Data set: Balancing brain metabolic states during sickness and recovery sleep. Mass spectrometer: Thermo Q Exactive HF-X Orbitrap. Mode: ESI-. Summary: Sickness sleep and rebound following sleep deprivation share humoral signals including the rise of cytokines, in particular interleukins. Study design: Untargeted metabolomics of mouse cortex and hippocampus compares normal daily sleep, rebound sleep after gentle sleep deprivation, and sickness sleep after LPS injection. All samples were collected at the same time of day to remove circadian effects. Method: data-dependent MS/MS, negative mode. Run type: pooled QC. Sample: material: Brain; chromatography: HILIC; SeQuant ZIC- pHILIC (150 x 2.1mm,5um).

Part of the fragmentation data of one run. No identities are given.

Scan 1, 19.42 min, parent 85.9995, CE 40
mass/charge   INTENSITY (%)
===========================
78.9586       4
85.9995       100

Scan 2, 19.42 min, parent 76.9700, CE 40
mass/charge   INTENSITY (%)
===========================
59.9669       2
59.9851       6
61.9636       1
76.9700       100

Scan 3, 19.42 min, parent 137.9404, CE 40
mass/charge   INTENSITY (%)
===========================
108.0216      100
111.9374      22
137.9406      10

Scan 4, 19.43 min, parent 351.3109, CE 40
mass/charge   INTENSITY (%)
===========================
62.9640       26
78.9591       58
116.9286      100
156.9460      24
174.9570      68
210.8353      14
234.0052      20
237.9055      15
342.3062      61

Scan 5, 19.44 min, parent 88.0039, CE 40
mass/charge   INTENSITY (%)
===========================
78.9588       100
80.9629       58
88.0039       90

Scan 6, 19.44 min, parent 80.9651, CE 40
mass/charge   INTENSITY (%)
===========================
62.9640       7
78.9590       100
80.9653       70

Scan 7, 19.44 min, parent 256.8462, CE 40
mass/charge   INTENSITY (%)
===========================
78.9589       16
116.9284      100
156.8944      5
196.8952      7

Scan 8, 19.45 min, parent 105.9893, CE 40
mass/charge   INTENSITY (%)
===========================
59.9963       71
65.0145       8
78.9590       100
105.9893      11

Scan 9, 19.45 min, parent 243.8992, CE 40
mass/charge   INTENSITY (%)
===========================
57.6800       5
61.9882       100
71.2736       4
75.3181       4
197.9061      27
243.8983      37

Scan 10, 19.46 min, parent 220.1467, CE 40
mass/charge   INTENSITY (%)
===========================
55.0363       1
55.0442       1
55.0471       2
116.9283      8
117.9285      1
133.0654      6
134.0692      7
147.0817      1
148.0527      6
148.0849      2
202.8525      2
205.1233      26
220.1473      100

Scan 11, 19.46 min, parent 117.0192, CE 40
mass/charge   INTENSITY (%)
===========================
99.9257       100

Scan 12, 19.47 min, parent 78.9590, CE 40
mass/charge   INTENSITY (%)
===========================
78.9190       4
78.9590       100

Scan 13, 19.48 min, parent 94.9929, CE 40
mass/charge   INTENSITY (%)
===========================
76.9700       100
94.9927       5

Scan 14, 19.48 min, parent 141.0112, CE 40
mass/charge   INTENSITY (%)
===========================
112.9885      3
127.0647      3
141.0110      100

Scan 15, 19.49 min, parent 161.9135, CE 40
mass/charge   INTENSITY (%)
===========================
115.9206      100
161.9136      17

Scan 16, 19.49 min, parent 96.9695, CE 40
mass/charge   INTENSITY (%)
===========================
78.9590       100
96.9696       18

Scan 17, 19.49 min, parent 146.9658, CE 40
mass/charge   INTENSITY (%)
===========================
61.9882       100

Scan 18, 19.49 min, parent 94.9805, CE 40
mass/charge   INTENSITY (%)
===========================
77.9695       100
78.9590       23

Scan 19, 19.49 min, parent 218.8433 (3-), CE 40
mass/charge   INTENSITY (%)
===========================
54.7931       19
54.7963       22
116.9284      26
117.9284      16
118.9262      18
133.0657      81
147.0813      30
186.8539      61
201.8502      100
204.8638      19

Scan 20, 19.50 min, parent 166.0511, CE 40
mass/charge   INTENSITY (%)
===========================
68.9957       15
79.9573       50
80.9651       4
136.0529      3
150.0093      5
166.0541      100

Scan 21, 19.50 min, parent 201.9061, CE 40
mass/charge   INTENSITY (%)
===========================
99.9256       5
116.9284      100

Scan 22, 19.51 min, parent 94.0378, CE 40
mass/charge   INTENSITY (%)
===========================
66.0347       8
75.9900       3
76.9700       45
94.0377       100

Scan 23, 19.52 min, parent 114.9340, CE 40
mass/charge   INTENSITY (%)
===========================
71.0502       9
97.9312       21
99.9254       2
114.9341      100

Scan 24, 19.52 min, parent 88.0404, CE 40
mass/charge   INTENSITY (%)
===========================
55.6897       5
88.0402       100

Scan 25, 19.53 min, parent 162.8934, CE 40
mass/charge   INTENSITY (%)
===========================
61.9882       12
116.9208      98
145.8904      6
162.8934      100

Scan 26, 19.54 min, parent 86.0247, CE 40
mass/charge   INTENSITY (%)
===========================
51.0143       22
86.0249       100

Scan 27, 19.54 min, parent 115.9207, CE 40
mass/charge   INTENSITY (%)
===========================
99.9258       100
115.9207      40

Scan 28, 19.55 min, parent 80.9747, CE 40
mass/charge   INTENSITY (%)
===========================
62.9641       8
78.9590       100
80.9746       96

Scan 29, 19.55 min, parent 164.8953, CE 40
mass/charge   INTENSITY (%)
===========================
74.9907       9
121.0294      23
149.0094      100
164.8955      42

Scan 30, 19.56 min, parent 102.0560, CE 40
mass/charge   INTENSITY (%)
===========================
50.0203       4
61.9880       21
73.0295       31
82.9678       4
102.0558      100
